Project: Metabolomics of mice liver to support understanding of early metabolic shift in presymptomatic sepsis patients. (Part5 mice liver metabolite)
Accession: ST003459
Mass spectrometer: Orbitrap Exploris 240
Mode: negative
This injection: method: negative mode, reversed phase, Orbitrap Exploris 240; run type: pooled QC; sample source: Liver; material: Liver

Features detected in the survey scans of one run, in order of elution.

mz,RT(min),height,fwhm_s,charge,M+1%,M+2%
299.259,10.30,4.8e4,3,-,-,-
478.777,10.33,5.4e4,33,-,-,-
346.864,10.35,4.6e4,76,-,-,-
451.808,10.35,3.9e4,47,-,-,-
426.829,10.35,3.9e4,23,-,-,-
582.881,10.38,4.2e4,37,-,-,-
102.933,10.39,6.0e4,5,-,-,-
155.897,10.40,4.2e4,26,-,-,-
146.884,10.44,4.6e4,14,-,-,-
186.114,10.44,4.0e4,8,-,-,-
358.841,10.45,5.1e4,45,-,-,-
171.947,10.45,4.5e4,48,-,-,-
425.258,10.46,2.6e5,5,1,21,-
102.934,10.46,8.7e4,16,-,-,-
266.896,10.46,5.3e4,45,-,-,-
673.742,10.46,4.7e4,70,-,-,-
270.971,10.46,4.6e4,64,-,-,-
251.938,10.46,4.6e4,49,-,-,-
624.708,10.46,4.3e4,20,-,-,-
219.951,10.47,1.2e5,23,-,-,-
141.936,10.47,4.8e4,32,-,-,-
256.867,10.47,4.6e4,40,-,-,-
123.911,10.48,3.9e4,17,-,-,-
324.835,10.49,5.5e4,26,-,-,-
556.720,10.49,4.6e4,45,-,-,-
130.984,10.49,3.9e4,21,-,-,-
261.881,10.49,3.8e4,26,-,-,-
223.951,10.51,5.3e4,172,-,-,-
452.923,10.51,4.8e4,232,-,-,-
318.798,10.54,4.1e4,28,-,-,-
209.919,10.55,4.1e4,5,-,-,-
657.750,10.56,4.9e4,24,-,-,-
219.845,10.58,5.1e4,206,-,-,-
172.894,10.58,4.8e4,47,-,-,-
250.884,10.58,4.3e4,23,-,-,-
469.284,10.59,1.5e5,5,1,24,-
127.942,10.59,5.3e4,46,-,-,-
397.138,10.59,4.2e4,12,-,-,-
174.926,10.61,5.3e4,9,-,-,-
223.901,10.62,1.4e5,21,-,-,-
305.870,10.62,4.0e4,15,-,-,-
754.740,10.64,5.7e4,20,-,-,-
611.718,10.64,4.4e4,41,-,-,-
159.887,10.65,4.0e4,55,-,-,-
238.858,10.66,4.1e4,12,-,-,-
654.806,10.69,4.6e4,94,-,-,-
515.823,10.70,1.8e5,3,-,-,-
212.911,10.70,1.5e5,3,-,-,-
527.808,10.70,1.2e5,4,-,-,-
241.914,10.70,1.1e5,3,-,-,-
183.856,10.70,1.1e5,3,-,-,-
201.867,10.70,1.0e5,2,-,-,-
513.311,10.70,8.8e4,5,-,-,-
500.784,10.70,5.8e4,11,-,-,-
262.858,10.70,5.8e4,29,-,-,-
561.865,10.70,4.2e4,5,-,-,-
550.799,10.70,3.9e4,23,-,-,-
102.933,10.71,7.6e4,5,-,-,-
325.907,10.71,4.8e4,18,-,-,-
223.901,10.73,1.3e5,6,-,-,-
348.839,10.73,3.9e4,5,-,-,-
464.803,10.73,3.9e4,45,-,-,-
738.767,10.74,4.9e4,60,-,-,-
101.981,10.74,4.1e4,26,-,-,-
259.872,10.77,4.8e4,5,-,-,-
165.894,10.77,4.6e4,7,-,-,-
174.952,10.78,4.1e4,18,-,-,-
321.210,10.79,9.5e4,5,-,-,-
147.942,10.79,4.1e4,9,-,-,-
223.901,10.80,1.1e5,5,-,-,-
263.866,10.80,5.1e4,113,-,-,-
342.854,10.80,5.0e4,140,-,-,-
407.879,10.81,4.1e4,28,-,-,-
102.934,10.82,7.4e4,7,-,-,-
557.337,10.82,5.9e4,5,-,-,-
557.871,10.83,4.6e4,57,-,-,-
223.901,10.86,1.1e5,5,-,-,-
498.850,10.86,3.9e4,11,-,-,-
218.952,10.87,4.1e4,40,-,-,-
288.936,10.87,4.0e4,39,-,-,-
176.949,10.87,4.0e4,26,-,-,-
104.929,10.90,5.0e4,47,-,-,-
474.781,10.90,4.2e4,16,-,-,-
102.933,10.91,7.0e4,5,-,-,-
462.878,10.92,6.3e4,10,-,-,-
601.363,10.92,4.8e4,5,-,-,-
365.884,10.92,3.9e4,9,-,-,-
102.934,10.94,9.3e4,5,-,-,-
131.944,10.94,4.2e4,9,-,-,-
385.163,10.94,4.0e4,12,-,-,-
384.874,10.94,4.0e4,8,-,-,-
223.901,10.95,1.0e5,11,-,-,-
451.808,10.95,4.8e4,34,-,-,-
496.790,10.95,4.5e4,32,-,-,-
250.884,10.95,4.0e4,45,-,-,-
219.951,10.96,1.2e5,45,-,-,-
188.888,10.98,4.1e4,75,-,-,-
173.876,11.00,3.9e4,43,-,-,-
271.874,11.01,4.3e4,89,-,-,-
349.903,11.02,4.3e4,138,-,-,-
155.897,11.04,4.2e4,20,-,-,-
754.739,11.04,4.0e4,20,-,-,-
624.708,11.04,3.9e4,5,-,-,-
660.824,11.05,6.3e4,22,-,-,-
271.228,11.05,4.1e4,5,-,-,-
325.907,11.05,4.1e4,66,-,-,-
216.870,11.05,4.0e4,20,-,-,-
224.909,11.07,4.0e4,42,-,-,-
566.347,11.09,5.6e4,5,-,-,-
251.915,11.10,4.4e4,12,-,-,-
597.790,11.12,5.4e4,7,-,-,-
482.811,11.12,4.4e4,32,-,-,-
89.941,11.12,4.4e4,56,-,-,-
218.868,11.12,4.3e4,18,-,-,-
500.784,11.12,3.9e4,12,-,-,-
200.859,11.15,2.1e5,3,-,-,-
515.823,11.15,1.5e5,5,-,-,-
527.807,11.15,1.0e5,3,-,-,-
519.778,11.15,3.9e4,14,-,-,-
489.825,11.17,4.9e4,36,-,-,-
165.894,11.18,4.0e4,14,-,-,-
209.919,11.20,4.0e4,5,-,-,-
223.901,11.21,1.2e5,16,-,-,-
462.878,11.21,7.5e4,16,-,-,-
624.707,11.23,4.4e4,20,-,-,-
192.890,11.23,3.9e4,7,-,-,-
365.884,11.24,4.1e4,18,-,-,-
102.933,11.25,7.9e4,13,-,-,-
308.864,11.25,4.5e4,47,-,-,-
233.890,11.26,4.6e4,122,-,-,-
260.917,11.26,4.4e4,86,-,-,-
611.718,11.26,3.9e4,5,-,-,-
175.942,11.27,5.4e4,15,-,-,-
212.921,11.27,5.4e4,59,-,-,-
231.871,11.27,4.6e4,93,-,-,-
115.921,11.28,2.7e5,3,-,-,-
99.926,11.28,1.9e5,3,-,-,-
98.939,11.28,1.9e5,3,-,-,-
200.859,11.28,1.9e5,5,-,-,-
145.923,11.28,1.2e5,3,-,-,-
134.895,11.28,1.1e5,5,-,-,-
241.914,11.28,7.9e4,5,-,-,-
527.808,11.28,7.1e4,3,-,-,-
142.929,11.28,5.6e4,7,-,-,-
176.949,11.28,4.4e4,50,-,-,-
131.944,11.28,3.9e4,23,-,-,-
159.887,11.29,4.1e4,31,-,-,-
544.819,11.29,4.1e4,30,-,-,-
624.755,11.29,3.9e4,65,-,-,-
324.835,11.32,4.9e4,78,-,-,-
170.833,11.32,4.8e4,8,-,-,-
149.004,11.32,4.0e4,102,-,-,-
191.932,11.33,4.5e4,44,-,-,-
274.960,11.33,4.4e4,11,-,-,-
550.799,11.33,3.9e4,16,-,-,-
102.934,11.34,8.1e4,9,-,-,-
524.775,11.35,4.7e4,165,-,-,-
101.981,11.35,3.9e4,25,-,-,-
219.951,11.37,1.1e5,5,-,-,-
289.895,11.37,4.7e4,93,-,-,-
348.839,11.41,4.4e4,7,-,-,-
610.810,11.43,5.0e4,24,-,-,-
598.854,11.43,4.4e4,12,-,-,-
186.934,11.43,4.0e4,7,-,-,-
290.890,11.43,3.9e4,19,-,-,-
171.947,11.43,3.9e4,51,-,-,-
251.938,11.45,4.6e4,24,-,-,-
223.901,11.46,1.3e5,34,-,-,-
250.884,11.46,4.1e4,34,-,-,-
219.951,11.47,1.3e5,6,-,-,-
175.962,11.47,7.0e4,16,-,-,-
162.934,11.47,4.2e4,63,-,-,-
251.914,11.50,3.8e4,10,-,-,-
102.934,11.51,7.3e4,9,-,-,-
619.767,11.53,4.6e4,89,-,-,-
541.824,11.53,4.3e4,17,-,-,-
556.720,11.53,4.3e4,55,-,-,-
219.951,11.55,1.2e5,6,-,-,-
384.874,11.55,4.1e4,45,-,-,-
305.870,11.55,4.0e4,76,-,-,-
344.864,11.56,3.9e4,5,-,-,-
224.909,11.58,4.0e4,12,-,-,-
451.808,11.59,4.4e4,39,-,-,-
271.228,11.60,4.2e4,7,-,-,-
219.951,11.62,1.3e5,13,-,-,-
102.934,11.62,9.5e4,4,-,-,-
147.935,11.62,3.9e4,7,-,-,-
747.566,11.64,3.9e4,22,-,-,-
184.890,11.65,5.0e4,68,-,-,-
624.755,11.65,4.6e4,61,-,-,-
102.934,11.67,7.8e4,10,-,-,-
474.781,11.67,4.0e4,68,-,-,-
201.867,11.68,4.0e4,7,-,-,-
172.893,11.69,5.1e4,35,-,-,-
164.836,11.70,5.2e4,22,-,-,-
418.846,11.73,4.1e4,9,-,-,-
342.825,11.73,4.1e4,9,-,-,-
582.881,11.74,4.5e4,48,-,-,-
670.029,11.75,6.7e4,4,-,-,-
199.887,11.75,4.4e4,97,-,-,-
